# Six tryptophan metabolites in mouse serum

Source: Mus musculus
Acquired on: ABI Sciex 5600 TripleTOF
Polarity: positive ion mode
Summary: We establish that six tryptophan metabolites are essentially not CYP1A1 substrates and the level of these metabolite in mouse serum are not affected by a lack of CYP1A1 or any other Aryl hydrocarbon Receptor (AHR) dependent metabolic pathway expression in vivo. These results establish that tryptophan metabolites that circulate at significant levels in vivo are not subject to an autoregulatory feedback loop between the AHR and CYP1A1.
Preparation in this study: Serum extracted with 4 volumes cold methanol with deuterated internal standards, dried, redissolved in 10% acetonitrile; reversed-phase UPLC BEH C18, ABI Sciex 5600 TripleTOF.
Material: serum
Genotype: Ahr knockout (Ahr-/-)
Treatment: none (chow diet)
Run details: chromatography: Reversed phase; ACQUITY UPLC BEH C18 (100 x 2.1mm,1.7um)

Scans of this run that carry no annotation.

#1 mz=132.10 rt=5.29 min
55.934 , 21 | 62.926 , 7 | 71.926 , 8 | 71.930 , 6 | 72.934 , 39 | 73.936 , 11 | 77.040 , 18 | 89.942 , 16 | 90.902 , 100 | 90.939 , 12 | 103.953 , 5 | 104.050 , 7 | 105.032 , 5 | 113.956 , 10

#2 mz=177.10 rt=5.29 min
55.935 , 61 | 56.937 , 15 | 65.037 , 12 | 72.937 , 37 | 91.052 , 14 | 94.897 , 38 | 96.960 , 29 | 100.932 , 10 | 117.932 , 32 | 117.942 , 11 | 121.099 , 5 | 128.956 , 22 | 131.085 , 28 | 135.921 , 28 | 149.016 , 18 | 149.024 , 100

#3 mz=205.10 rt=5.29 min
77.037 , 41 | 85.032 , 12 | 103.057 , 20 | 118.061 , 7 | 130.922 , 23 | 146.060 , 32 | 148.939 , 57 | 149.019 , 16 | 159.042 , 50 | 188.071 , 100

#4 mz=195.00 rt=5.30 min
108.052 , 100 | 121.030 , 47 | 149.074 , 91 | 149.084 , 39 | 177.095 , 28

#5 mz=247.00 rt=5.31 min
229.084 , 100

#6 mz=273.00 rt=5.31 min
227.050 , 100

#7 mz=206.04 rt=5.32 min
118.067 , 47 | 133.101 , 19 | 160.112 , 100

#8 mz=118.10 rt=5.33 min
55.933 , 9 | 58.065 , 100 | 59.073 , 22 | 71.929 , 26 | 72.937 , 47 | 89.939 , 17

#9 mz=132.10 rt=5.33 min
55.935 , 14 | 56.935 , 5 | 62.929 , 18 | 71.929 , 15 | 72.930 , 15 | 72.938 , 32 | 73.938 , 17 | 77.037 , 14 | 86.096 , 6 | 89.941 , 5 | 90.903 , 100 | 90.937 , 5 | 103.954 , 4 | 104.047 , 9

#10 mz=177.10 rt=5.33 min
55.934 , 88 | 57.933 , 18 | 59.927 , 6 | 65.039 , 19 | 72.937 , 100 | 91.051 , 37 | 93.032 , 30 | 96.962 , 30 | 114.983 , 8 | 115.052 , 17 | 117.931 , 17 | 118.085 , 17 | 121.020 , 26 | 135.928 , 54 | 149.021 , 86 | 158.965 , 88

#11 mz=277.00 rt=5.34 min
235.164 , 100

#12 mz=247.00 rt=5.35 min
172.040 , 100

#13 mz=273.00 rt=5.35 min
156.137 , 100

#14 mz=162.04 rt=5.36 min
70.063 , 25 | 73.027 , 100 | 82.012 , 17 | 91.050 , 6 | 116.050 , 5 | 116.059 , 5 | 116.072 , 27

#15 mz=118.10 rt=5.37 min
55.934 , 15 | 58.065 , 100 | 59.072 , 25 | 59.929 , 5 | 71.929 , 20 | 72.936 , 56 | 89.938 , 10

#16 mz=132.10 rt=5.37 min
55.934 , 18 | 71.928 , 8 | 72.936 , 37 | 73.937 , 11 | 77.039 , 9 | 89.941 , 7 | 90.903 , 100 | 90.944 , 16 | 104.047 , 11 | 113.959 , 8

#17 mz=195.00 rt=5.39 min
65.036 , 19 | 66.043 , 5 | 76.043 , 15 | 77.045 , 10 | 91.054 , 58 | 92.057 , 100 | 121.068 , 11 | 149.076 , 21 | 152.065 , 5 | 163.072 , 8 | 163.081 , 7

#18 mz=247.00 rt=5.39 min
148.988 , 33 | 161.096 , 23 | 172.862 , 24 | 176.994 , 36 | 178.018 , 48 | 190.015 , 100

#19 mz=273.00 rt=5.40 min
96.986 , 45 | 161.023 , 29 | 164.868 , 15 | 188.039 , 59 | 188.055 , 23 | 232.028 , 100

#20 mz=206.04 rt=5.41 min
119.072 , 57 | 160.087 , 100

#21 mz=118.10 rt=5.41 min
55.934 , 10 | 58.065 , 100 | 59.072 , 17 | 59.933 , 5 | 71.929 , 22 | 72.936 , 46 | 89.939 , 11

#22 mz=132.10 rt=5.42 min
55.936 , 7 | 56.942 , 5 | 62.928 , 10 | 71.929 , 21 | 72.934 , 56 | 73.937 , 24 | 77.038 , 21 | 89.942 , 11 | 90.055 , 4 | 90.903 , 100 | 90.947 , 4 | 103.957 , 5 | 104.048 , 6

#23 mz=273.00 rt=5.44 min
153.020 , 36 | 164.874 , 37 | 185.052 , 10 | 188.033 , 30 | 232.027 , 100

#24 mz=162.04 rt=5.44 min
70.066 , 14 | 73.028 , 100 | 89.936 , 6 | 91.053 , 4 | 98.962 , 9 | 116.047 , 12 | 116.071 , 35 | 118.067 , 27 | 144.045 , 31 | 144.063 , 8

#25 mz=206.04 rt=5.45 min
54.985 , 9 | 79.052 , 28 | 80.050 , 10 | 95.089 , 8 | 118.061 , 13 | 123.079 , 28 | 125.091 , 9 | 130.062 , 26 | 132.082 , 4 | 132.997 , 4 | 135.013 , 7 | 142.063 , 9 | 161.027 , 10 | 181.053 , 100 | 189.030 , 37

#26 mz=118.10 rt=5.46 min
55.935 , 23 | 56.943 , 7 | 58.065 , 100 | 59.073 , 37 | 59.934 , 4 | 71.930 , 31 | 72.937 , 67 | 76.934 , 7 | 89.939 , 16

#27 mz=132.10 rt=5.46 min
50.017 , 11 | 51.019 , 7 | 55.934 , 30 | 62.927 , 46 | 71.929 , 5 | 72.936 , 60 | 73.937 , 13 | 77.038 , 33 | 89.941 , 31 | 90.901 , 100 | 90.938 , 12 | 94.957 , 9 | 104.050 , 24 | 113.964 , 17

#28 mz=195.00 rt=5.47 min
59.067 , 12 | 91.053 , 60 | 92.058 , 98 | 125.099 , 53 | 131.077 , 36 | 146.995 , 19 | 149.069 , 38 | 163.083 , 100

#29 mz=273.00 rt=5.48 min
76.932 , 32 | 96.957 , 36 | 100.931 , 37 | 109.983 , 78 | 164.880 , 47 | 183.037 , 100

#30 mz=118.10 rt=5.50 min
55.933 , 29 | 56.941 , 4 | 58.065 , 100 | 59.073 , 32 | 71.929 , 38 | 72.936 , 75 | 76.927 , 5 | 89.938 , 15

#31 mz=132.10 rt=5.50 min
55.934 , 16 | 61.929 , 5 | 71.928 , 20 | 72.938 , 57 | 73.937 , 32 | 77.037 , 18 | 86.098 , 6 | 89.939 , 18 | 90.903 , 100 | 90.943 , 25 | 113.955 , 10

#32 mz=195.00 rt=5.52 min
91.060 , 39 | 108.055 , 85 | 149.075 , 100 | 152.064 , 13

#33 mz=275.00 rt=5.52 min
130.064 , 27 | 154.071 , 9 | 156.080 , 27 | 202.089 , 10 | 216.100 , 7 | 258.114 , 100

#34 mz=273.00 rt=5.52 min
153.015 , 89 | 192.927 , 100

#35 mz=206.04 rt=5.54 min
150.036 , 12 | 160.091 , 100

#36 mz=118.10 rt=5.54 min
55.934 , 18 | 58.065 , 100 | 59.072 , 35 | 71.929 , 20 | 72.937 , 58 | 76.933 , 5 | 89.938 , 17

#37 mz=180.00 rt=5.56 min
73.028 , 100

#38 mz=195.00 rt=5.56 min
103.051 , 20 | 115.061 , 21 | 121.059 , 11 | 131.085 , 34 | 135.036 , 34 | 136.048 , 69 | 149.075 , 18 | 149.102 , 12 | 152.062 , 36 | 163.071 , 100 | 177.087 , 26

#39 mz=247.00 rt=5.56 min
247.066 , 27 | 247.097 , 100 | 247.141 , 31 | 247.153 , 7 | 247.208 , 11

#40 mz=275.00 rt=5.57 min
71.050 , 12 | 84.080 , 13 | 127.867 , 12 | 156.083 , 50 | 175.110 , 15 | 182.063 , 5 | 183.103 , 15 | 240.102 , 17 | 257.135 , 23 | 258.115 , 100

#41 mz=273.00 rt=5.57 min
273.091 , 100 | 273.129 , 4 | 273.164 , 14 | 273.179 , 10

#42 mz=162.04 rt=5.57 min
70.063 , 22 | 73.027 , 100 | 82.013 , 14 | 98.959 , 7 | 116.070 , 34

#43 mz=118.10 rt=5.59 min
55.934 , 21 | 58.065 , 100 | 59.073 , 37 | 59.932 , 5 | 71.928 , 29 | 72.937 , 62 | 76.929 , 4 | 89.939 , 32 | 99.945 , 4

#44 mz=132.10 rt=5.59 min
55.934 , 15 | 62.930 , 10 | 71.928 , 6 | 72.928 , 10 | 72.936 , 37 | 73.937 , 21 | 77.039 , 15 | 86.097 , 4 | 89.938 , 12 | 90.902 , 100 | 90.939 , 19 | 103.954 , 11 | 104.048 , 4 | 113.959 , 8

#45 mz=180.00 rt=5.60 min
81.068 , 100

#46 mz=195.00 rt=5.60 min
121.076 , 8 | 135.047 , 26 | 135.078 , 35 | 136.048 , 52 | 149.106 , 100 | 163.077 , 95 | 177.117 , 10

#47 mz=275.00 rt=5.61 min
55.936 , 100 | 160.072 , 85 | 185.964 , 46 | 257.011 , 54

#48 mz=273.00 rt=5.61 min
213.059 , 100 | 214.041 , 100 | 227.136 , 33 | 231.088 , 33 | 255.108 , 17

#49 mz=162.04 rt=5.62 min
55.932 , 5 | 70.066 , 17 | 73.028 , 100 | 116.071 , 38 | 116.101 , 5

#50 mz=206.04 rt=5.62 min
55.931 , 9 | 72.934 , 20 | 120.091 , 39 | 146.888 , 100 | 160.106 , 30

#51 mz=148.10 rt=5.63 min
77.034 , 100

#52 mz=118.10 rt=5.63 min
55.934 , 12 | 58.065 , 100 | 59.073 , 22 | 71.928 , 19 | 72.937 , 47 | 89.942 , 12

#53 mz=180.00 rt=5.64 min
56.963 , 100

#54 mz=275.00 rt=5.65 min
141.956 , 15 | 185.056 , 51 | 216.134 , 18 | 257.134 , 100

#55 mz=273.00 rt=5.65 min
55.932 , 26 | 139.988 , 20 | 213.063 , 100 | 255.171 , 55

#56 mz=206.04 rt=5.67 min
147.072 , 92 | 174.088 , 100 | 188.118 , 35

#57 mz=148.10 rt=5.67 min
103.050 , 100

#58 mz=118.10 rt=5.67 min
55.934 , 17 | 58.065 , 100 | 59.073 , 31 | 71.928 , 12 | 72.936 , 39 | 89.937 , 7

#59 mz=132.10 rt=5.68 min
55.933 , 21 | 62.925 , 7 | 62.980 , 5 | 71.928 , 24 | 72.929 , 14 | 72.937 , 29 | 72.947 , 6 | 73.938 , 15 | 77.037 , 8 | 89.937 , 19 | 90.904 , 100 | 90.941 , 17 | 113.958 , 19

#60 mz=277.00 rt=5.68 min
277.076 , 57 | 277.096 , 14 | 277.121 , 100

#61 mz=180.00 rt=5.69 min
137.048 , 100

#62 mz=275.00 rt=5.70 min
257.133 , 75 | 257.174 , 100 | 260.106 , 75

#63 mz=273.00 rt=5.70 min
188.075 , 23 | 213.058 , 100 | 213.077 , 50
